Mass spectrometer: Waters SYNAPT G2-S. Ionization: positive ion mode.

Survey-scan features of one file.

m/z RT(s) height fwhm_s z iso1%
199.022 333 2.3e3 20 - -
133.065 333 2.0e3 16 - -
299.128 336 4.1e3 23 - -
137.988 336 3.7e3 241 - -
425.142 336 1.9e3 33 - -
374.253 341 7.6e3 25 - -
328.213 341 4.5e3 20 - -
407.131 341 2.4e3 28 - -
180.102 344 2.2e3 25 - -
286.202 348 3.5e4 12 1 17
130.050 348 1.2e4 15 - -
276.160 348 4.4e3 15 - -
129.067 348 3.8e3 15 - -
147.078 348 2.6e3 25 - -
429.166 348 2.6e3 12 - -
125.097 348 2.5e3 25 - -
267.121 353 1.7e4 20 - -
178.033 353 1.1e4 17 - -
417.148 353 8.2e3 23 - -
331.228 356 2.9e4 29 1 22
365.193 356 1.3e4 20 - -
369.152 356 3.6e3 21 1 20
341.121 361 1.4e4 17 - -
469.204 361 6.9e3 25 - -
450.177 361 6.0e3 29 - -
298.201 361 3.8e3 21 - -
217.123 361 2.5e3 28 - -
163.112 361 2.2e3 17 - -
412.166 361 2.1e3 50 - -
330.228 364 6.6e4 20 - -
288.217 364 2.8e4 25 1 17
435.199 364 1.4e4 25 - -
372.238 364 1.3e4 13 - -
455.225 364 9.9e3 20 - -
435.162 364 5.8e3 25 - -
201.164 364 4.5e3 17 - -
499.215 364 4.3e3 17 - -
201.128 364 4.0e3 17 - -
407.165 364 3.8e3 20 - -
293.136 364 2.6e3 20 - -
229.143 364 2.4e3 20 - -
469.169 364 2.1e3 20 - -
165.091 364 2.1e3 20 - -
229.087 369 7.1e5 29 1 12
308.186 369 1.3e5 15 - -
151.040 369 8.8e4 24 - -
314.222 369 2.7e4 20 - -
253.143 369 2.6e4 20 - -
455.188 369 1.5e4 15 1 23
249.112 369 1.1e4 15 - -
385.147 369 9.1e3 15 - -
123.117 369 7.1e3 17 - -
275.125 369 5.9e3 29 - -
147.081 369 4.6e3 29 - -
207.102 369 3.9e3 20 - -
118.066 369 2.6e3 61 - -
121.065 369 2.5e3 20 - -
310.201 373 2.0e6 17 1 16
251.128 373 4.7e4 17 1 14
464.191 373 4.4e4 17 - -
273.110 373 1.9e4 20 1 11
291.119 373 1.0e4 17 - -
145.065 373 1.0e4 25 - -
413.177 373 8.4e3 17 - -
402.285 373 8.1e3 20 - -
121.102 373 7.5e3 29 - -
149.097 373 6.8e3 25 - -
409.147 373 6.0e3 20 1 19
349.237 373 5.9e3 32 - -
131.086 373 5.8e3 25 - -
507.257 373 5.2e3 12 - -
282.111 373 4.7e3 15 - -
489.248 373 4.1e3 12 - -
161.097 373 3.5e3 29 - -
115.055 373 3.2e3 20 - -
105.070 373 2.7e3 58 - -
301.220 376 1.0e5 24 - -
457.204 376 7.6e4 12 - -
223.170 376 1.1e4 24 - -
139.112 376 7.3e3 24 - -
318.210 376 6.3e3 17 - -
205.159 376 5.5e3 12 - -
479.185 376 3.8e3 12 - -
281.173 376 3.6e3 16 - -
179.107 376 3.5e3 20 - -
187.148 376 2.9e3 16 - -
297.221 376 2.4e3 41 - -
274.144 381 3.8e4 29 1 18
296.126 381 1.7e4 17 - -
288.159 381 9.9e3 17 - -
490.264 381 9.8e3 17 1 29
411.162 381 9.7e3 17 - -
151.112 381 4.6e3 32 - -
133.102 381 4.4e3 20 - -
269.189 381 4.4e3 24 - -
299.200 381 4.1e3 20 - -
189.054 381 3.6e3 20 - -
317.211 381 3.1e3 24 - -
281.136 381 2.7e3 12 - -
358.259 385 3.7e4 13 1 20
365.121 385 3.6e4 17 1 16
310.090 385 1.8e4 20 - -
271.205 385 1.1e4 22 - -
412.284 385 1.1e4 17 1 26
189.089 385 5.1e3 17 - -
235.132 385 3.5e3 20 - -
501.230 385 2.8e3 13 - -
167.107 385 2.6e3 34 - -
451.156 385 2.3e3 25 - -
319.162 385 1.8e3 34 - -
178.033 390 6.8e4 12 1 10
150.038 390 3.7e4 12 - -
370.111 390 3.0e4 24 - -
414.300 390 1.3e4 20 - -
453.172 390 1.1e4 17 - -
476.191 390 1.0e4 24 - -
309.112 390 6.2e3 20 - -
181.086 390 5.7e3 24 - -
351.141 390 1.8e3 25 - -
649.988 393 7.7e4 17 - -
367.136 393 4.8e4 20 1 16
336.217 393 4.1e4 20 1 20
413.178 393 2.7e4 17 1 17
435.198 393 1.5e4 17 - -
199.022 393 1.1e4 25 - -
529.262 393 8.9e3 16 1 28
453.208 393 8.5e3 17 - -
237.148 393 7.2e3 17 - -
389.120 393 7.2e3 20 1 15
201.164 393 5.1e3 17 - -
549.266 393 4.7e3 29 - -
191.106 393 4.3e3 29 - -
135.081 393 3.4e3 24 - -
219.174 393 3.3e3 49 - -
145.102 393 3.0e3 58 - -
411.235 393 2.6e3 17 - -
172.976 393 2.3e3 42 - -
337.164 393 1.9e3 25 - -
247.169 393 1.9e3 57 - -
481.204 393 1.9e3 44 - -
135.117 398 2.5e4 16 - -
303.236 398 2.1e4 12 - -
400.269 398 4.9e3 12 - -
107.086 398 4.4e3 16 - -
437.178 398 2.9e3 41 1 31
354.227 398 2.8e3 29 - -
109.102 398 2.7e3 20 - -
344.189 398 2.5e3 32 - -
391.208 398 2.3e3 25 - -
312.217 402 3.2e5 20 1 16
430.295 402 1.9e4 32 - -
356.243 402 1.2e4 17 1 21
253.143 402 1.2e4 17 - -
439.194 402 4.8e3 29 1 30
203.180 402 1.8e3 20 - -
314.233 405 4.5e5 12 1 15
295.152 405 3.2e4 24 - -
138.056 405 3.0e4 20 - -
204.087 405 3.0e4 20 - -
255.159 405 1.7e4 12 - -
451.193 405 1.3e4 16 - -
293.136 405 9.0e3 24 - -
279.158 405 7.8e3 16 - -
353.194 405 4.6e3 20 - -
535.250 405 3.1e3 29 - -
147.117 405 2.7e3 46 - -
219.138 405 2.6e3 29 - -
193.122 405 2.3e3 20 - -
159.117 405 2.3e3 66 - -
177.128 405 1.9e3 29 - -
149.133 405 1.9e3 32 - -
151.076 405 1.9e3 16 - -
409.221 405 1.8e3 66 - -
263.164 405 1.8e3 34 - -
589.298 410 2.8e4 20 - -
355.263 410 2.7e4 17 1 25
391.136 410 1.6e4 17 1 19
373.274 410 1.0e4 17 - -
235.169 410 5.0e3 20 - -
277.141 410 4.7e3 20 - -
217.032 410 2.9e3 20 - -
217.159 410 2.4e3 24 - -
337.253 410 2.4e3 37 - -
175.112 410 2.0e3 24 - -
173.133 410 1.8e3 62 - -
358.259 414 3.2e5 13 1 18
453.173 414 8.1e4 25 - -
237.149 414 7.2e4 17 - -
229.126 414 3.0e4 20 - -
357.279 414 1.4e4 22 1 25
591.314 414 1.1e4 17 - -
195.138 414 6.6e3 25 - -
435.199 414 6.6e3 25 - -
219.175 414 4.0e3 17 - -
191.143 414 2.5e3 37 - -
509.235 414 2.3e3 29 - -
119.086 414 2.3e3 71 - -
319.189 414 2.0e3 29 - -
386.290 414 1.9e3 17 - -
483.220 414 1.9e3 45 - -
633.994 418 6.2e4 17 - -
161.133 418 1.2e4 12 - -
137.133 418 1.2e4 12 - -
317.251 418 9.5e3 20 - -
317.211 418 3.2e3 25 - -
455.226 418 2.6e3 17 - -
533.235 418 2.5e3 17 - -
209.118 422 2.9e5 25 - -
441.209 422 3.0e4 17 1 21
369.152 422 2.4e4 17 - -
251.128 422 2.3e4 17 - -
347.089 422 1.2e4 17 - -
485.235 422 8.5e3 17 - -
393.152 422 7.9e3 17 - -
261.110 422 6.0e3 20 1 14
511.251 422 5.7e3 17 - -
265.178 422 3.6e3 17 - -
189.164 422 3.1e3 41 - -
267.066 422 3.0e3 51 - -
457.183 422 2.9e3 17 - -
207.175 422 2.8e3 17 - -
213.147 422 2.1e3 29 - -
443.222 422 1.8e3 20 - -
340.249 427 1.8e4 15 1 29
255.211 427 5.9e3 15 - -
437.214 427 5.0e3 15 - -
409.149 427 4.9e3 12 - -
479.225 427 2.6e3 29 - -
377.230 427 2.0e3 32 - -
273.222 427 1.8e3 29 - -
414.300 430 1.6e4 25 - -
328.249 430 1.3e4 12 1 19
631.345 430 5.8e3 17 - -
163.149 430 4.1e3 17 - -
415.321 430 2.5e3 17 - -
432.311 430 2.3e3 20 - -
463.193 430 2.2e3 49 - -
393.224 430 1.8e3 62 - -
467.224 434 4.2e3 12 - -
384.274 434 3.4e3 24 - -
342.264 439 6.0e3 17 - -
304.931 439 1.8e3 35 - -
293.118 442 1.4e5 24 - -
513.267 442 2.6e4 21 - -
279.232 442 7.4e3 21 - -
535.250 442 2.5e3 21 - -
469.240 442 1.9e3 21 - -
485.268 447 7.5e3 12 - -
477.209 447 6.6e3 16 - -
465.210 447 4.4e3 25 - -
355.264 447 2.6e3 12 - -
249.185 447 2.2e3 16 - -
288.290 450 9.5e4 12 1 17
495.256 450 1.8e3 25 - -
537.302 455 3.0e3 16 1 35
449.251 459 4.6e3 16 1 23
493.277 459 4.5e3 16 - -
209.118 462 2.7e4 28 - -
505.277 467 1.9e3 24 - -
350.254 470 2.2e3 20 - -
421.219 475 2.3e3 20 - -
268.264 478 1.3e4 23 - -
316.321 478 9.4e3 16 - -
258.279 483 4.4e3 28 - -
239.162 483 1.9e3 12 - -
115.965 486 2.7e3 137 - -
359.240 495 1.4e4 13 1 18
241.178 498 7.0e3 16 - -
100.958 498 3.7e3 124 1 9
332.331 503 3.2e4 16 1 23
315.194 503 1.9e3 28 - -
139.989 511 6.3e3 124 1 11
282.279 518 2.0e3 16 - -
365.136 522 4.0e4 16 1 19
395.240 522 5.3e3 13 - -
381.110 522 4.2e3 16 - -
124.965 522 2.0e3 109 - -
335.220 522 2.0e3 20 - -
335.126 526 1.8e5 12 - -
351.100 526 7.3e4 12 - -
313.235 526 5.9e3 16 - -
149.024 526 3.6e3 12 - -
269.210 526 2.0e3 16 - -
463.276 539 2.9e3 12 - -
226.159 542 3.2e3 16 - -
283.225 546 1.1e4 15 - -
327.251 546 7.2e3 12 - -
375.251 551 4.4e3 17 - -
331.225 551 2.9e3 17 - -
363.251 551 2.0e3 12 - -
350.267 554 1.1e4 13 - -
282.279 554 3.9e3 13 - -
366.241 554 2.9e3 13 - -
311.126 554 2.7e3 21 - -
297.240 559 2.4e4 13 1 17
341.266 559 9.7e3 13 1 19
228.233 559 3.2e3 17 - -
473.344 562 8.2e3 17 - -
561.397 562 7.7e3 24 - -
429.318 562 3.1e3 20 - -
447.272 567 5.3e3 20 - -
373.232 571 3.1e3 12 - -
399.308 571 2.1e3 28 - -
171.150 571 2.1e3 160 - -
311.256 574 5.1e4 15 1 16
355.282 574 2.0e4 15 1 16
327.230 574 4.9e3 15 - -
144.102 574 3.6e3 93 - -
371.256 574 2.8e3 15 - -
487.360 574 1.9e3 28 - -
337.235 579 1.7e4 13 - -
256.264 579 2.9e3 17 - -
282.222 582 1.1e4 16 1 27
282.279 582 8.6e3 17 - -
184.889 582 2.1e3 65 - -
279.094 587 1.9e3 264 - -
200.863 587 1.8e3 56 - -
171.100 587 1.8e3 148 - -
550.629 591 1.4e4 16 1 43
325.272 591 1.0e4 15 - -
170.097 591 7.2e3 244 - -
301.075 591 1.9e3 132 - -
173.079 595 4.0e3 249 - -
369.298 599 1.3e4 16 - -
413.323 599 5.2e3 16 - -
457.351 599 2.4e3 20 - -
229.142 607 4.2e3 244 1 25
217.105 611 4.1e3 247 - -
215.126 611 2.4e3 249 1 23
273.095 611 2.3e3 240 - -
317.121 615 2.9e3 244 - -
427.339 615 1.9e3 12 - -
471.366 615 1.9e3 23 - -
378.900 619 2.0e3 132 - -
338.284 627 1.0e4 16 1 24
258.900 630 2.8e3 64 - -
393.298 635 1.0e4 16 - -
413.266 635 3.6e3 28 - -
429.241 635 3.3e3 20 1 26
441.356 635 2.2e3 16 - -
610.183 643 9.6e3 13 - -
611.184 643 6.3e3 13 - -
631.113 643 5.9e3 13 1 65
612.183 643 4.0e3 13 - -
457.271 655 4.1e3 20 1 29
441.298 658 2.3e3 24 1 31
702.412 675 2.8e3 24 - -
686.440 675 2.1e3 33 - -
663.453 675 1.8e3 20 - -
273.168 747 2.1e3 244 - -
557.094 763 6.4e3 15 1 54
536.164 763 3.2e3 20 - -
125.108 783 1.9e3 227 - -
124.088 791 2.9e4 28 1 6
102.128 791 6.3e3 20 - -
375.214 791 2.2e3 240 - -
103.956 794 8.3e3 24 - -
684.202 794 4.9e3 12 - -
144.983 794 4.7e3 132 - -
105.954 794 3.6e3 24 - -
371.163 794 3.0e3 17 1 17
387.137 794 2.8e3 17 - -
146.981 794 2.3e3 60 - -
274.873 798 5.1e3 17 - -
125.083 798 3.6e3 232 - -
148.088 798 3.1e3 33 - -
128.144 798 2.7e3 20 - -
118.087 803 3.5e4 20 - -
247.167 803 1.6e4 20 - -
230.141 803 1.2e4 12 - -
158.965 803 6.4e3 24 - -
165.114 803 4.9e3 24 - -
189.114 803 4.1e3 17 - -
194.118 803 3.4e3 17 - -
166.085 803 2.0e3 24 - -
143.960 806 3.3e3 12 - -
184.886 811 5.3e3 13 - -
241.885 811 2.9e3 13 - -
156.891 811 2.4e3 13 - -
108.962 811 1.9e3 13 - -
113.964 823 2.2e4 36 1 3
141.959 823 7.0e3 36 - -
131.951 823 2.1e3 39 - -
137.988 826 2.1e4 36 1 8
236.939 826 4.1e3 55 - -
114.972 826 3.0e3 39 - -
172.978 826 2.3e3 47 - -
190.934 831 7.5e3 55 - -
126.972 831 5.5e3 44 1 15
159.957 831 3.8e3 47 - -
142.967 831 3.3e3 39 - -
262.858 831 3.0e3 36 - -
208.944 831 3.0e3 60 - -
191.941 831 2.3e3 47 - -
158.962 834 4.0e3 44 - -
130.967 834 3.8e3 52 - -
112.957 834 3.7e3 47 - -
117.935 834 3.1e3 52 - -
